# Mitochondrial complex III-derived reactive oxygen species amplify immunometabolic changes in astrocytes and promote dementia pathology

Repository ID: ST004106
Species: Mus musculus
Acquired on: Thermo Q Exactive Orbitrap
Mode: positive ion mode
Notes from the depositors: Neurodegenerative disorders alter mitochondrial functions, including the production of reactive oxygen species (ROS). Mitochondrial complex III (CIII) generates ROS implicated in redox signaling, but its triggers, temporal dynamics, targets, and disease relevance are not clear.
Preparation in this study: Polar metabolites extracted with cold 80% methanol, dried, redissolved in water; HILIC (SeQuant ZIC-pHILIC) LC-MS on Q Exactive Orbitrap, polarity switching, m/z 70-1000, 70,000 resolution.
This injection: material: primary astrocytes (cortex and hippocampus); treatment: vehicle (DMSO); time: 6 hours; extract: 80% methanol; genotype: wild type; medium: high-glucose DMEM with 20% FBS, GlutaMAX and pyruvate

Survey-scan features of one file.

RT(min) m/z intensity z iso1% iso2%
13.83 304.025 5.0e4 - - -
13.83 669.078 4.7e4 - - -
13.85 228.026 4.0e4 - - -
13.87 187.000 3.4e5 - - -
13.87 204.027 6.1e4 - - -
13.87 251.069 3.9e4 - - -
13.89 556.137 1.4e5 1 23 -
13.89 208.982 1.2e5 - - -
13.89 404.923 1.0e5 - - -
13.89 347.973 6.1e4 - - -
13.89 328.940 4.3e4 - - -
13.91 230.964 7.5e4 - - -
13.95 426.905 4.4e4 - - -
13.95 524.882 4.1e4 - - -
13.97 442.146 4.2e5 1 34 6
13.97 295.093 7.4e4 - - -
14.00 277.103 9.7e4 - - -
14.00 464.128 7.5e4 - - -
14.02 238.038 1.6e5 - - -
14.02 305.097 1.5e5 1 13 -
14.02 183.974 9.8e4 - - -
14.02 327.079 9.5e4 - - -
14.04 262.906 1.0e5 - - -
14.04 218.150 6.1e4 - - -
14.06 499.862 4.4e4 - - -
14.06 158.922 4.0e4 - - -
14.08 590.089 7.8e4 - - -
14.10 477.879 6.3e4 - - -
14.13 420.929 4.8e4 - - -
14.15 458.848 1.1e5 - - -
14.17 142.948 3.3e5 - - -
14.17 379.915 2.1e5 1 15 -
14.17 263.087 1.4e5 - - -
14.17 377.000 1.2e5 - - -
14.17 240.925 9.8e4 - - -
14.17 372.045 8.8e4 - - -
14.17 496.832 4.4e4 - - -
14.19 191.139 1.3e5 - - -
14.19 243.983 1.2e5 - - -
14.19 322.965 9.4e4 - - -
14.19 313.064 7.2e4 - - -
14.19 164.930 5.2e4 - - -
14.19 401.898 4.6e4 - - -
14.19 300.891 4.2e4 - - -
14.19 281.939 4.2e4 - - -
14.23 291.082 9.9e4 - - -
14.30 249.071 2.4e5 1 10 -
14.30 438.977 1.4e5 1 16 48
14.32 386.913 5.1e4 - - -
14.32 436.856 4.7e4 - - -
14.32 271.053 3.9e4 - - -
14.34 379.906 6.9e4 - - -
14.34 212.953 3.8e4 - - -
14.36 414.873 7.0e4 - - -
14.38 190.971 1.0e5 - - -
14.38 278.909 4.8e4 - - -
14.40 444.031 1.9e5 1 14 -
14.40 702.898 1.4e5 1 25 -
14.40 146.027 1.4e5 - - -
14.40 775.211 7.1e4 1 43 -
14.40 525.973 6.3e4 - - -
14.40 118.082 5.5e4 - - -
14.40 241.154 5.1e4 - - -
14.40 240.142 3.9e4 - - -
14.43 604.921 3.1e5 1 25 16
14.43 168.989 1.9e5 - - -
14.43 626.904 9.9e4 1 27 -
14.43 724.874 8.4e4 - - -
14.43 436.845 8.0e4 - - -
14.43 186.016 7.8e4 - - -
14.43 210.016 7.5e4 - - -
14.45 524.955 2.1e5 1 14 15
14.45 564.998 1.5e5 1 30 16
14.45 431.891 1.0e5 - - -
14.45 569.953 4.0e4 - - -
14.45 221.007 3.9e4 - - -
14.47 506.944 4.8e5 1 25 17
14.47 719.915 1.2e5 1 31 29
14.47 262.887 8.6e4 - - -
14.47 202.997 7.7e4 - - -
14.47 181.014 5.9e4 - - -
14.47 139.988 4.9e4 - - -
14.47 179.009 4.3e4 - - -
14.49 244.023 2.9e5 1 14 16
14.49 621.939 1.8e5 1 23 22
14.49 374.941 1.7e5 1 17 19
14.49 133.028 1.6e5 - - -
14.49 137.983 1.5e5 - - -
14.49 248.021 7.0e4 - - -
14.49 541.982 6.9e4 - - -
14.49 248.076 6.8e4 - - -
14.49 317.991 5.0e4 - - -
14.49 256.927 4.8e4 - - -
14.49 276.964 4.6e4 - - -
14.49 391.958 4.3e4 - - -
14.51 239.139 2.6e5 - - -
14.51 183.965 1.4e5 - - -
14.51 252.977 7.9e4 - - -
14.51 448.908 6.7e4 - - -
14.51 257.932 6.1e4 - - -
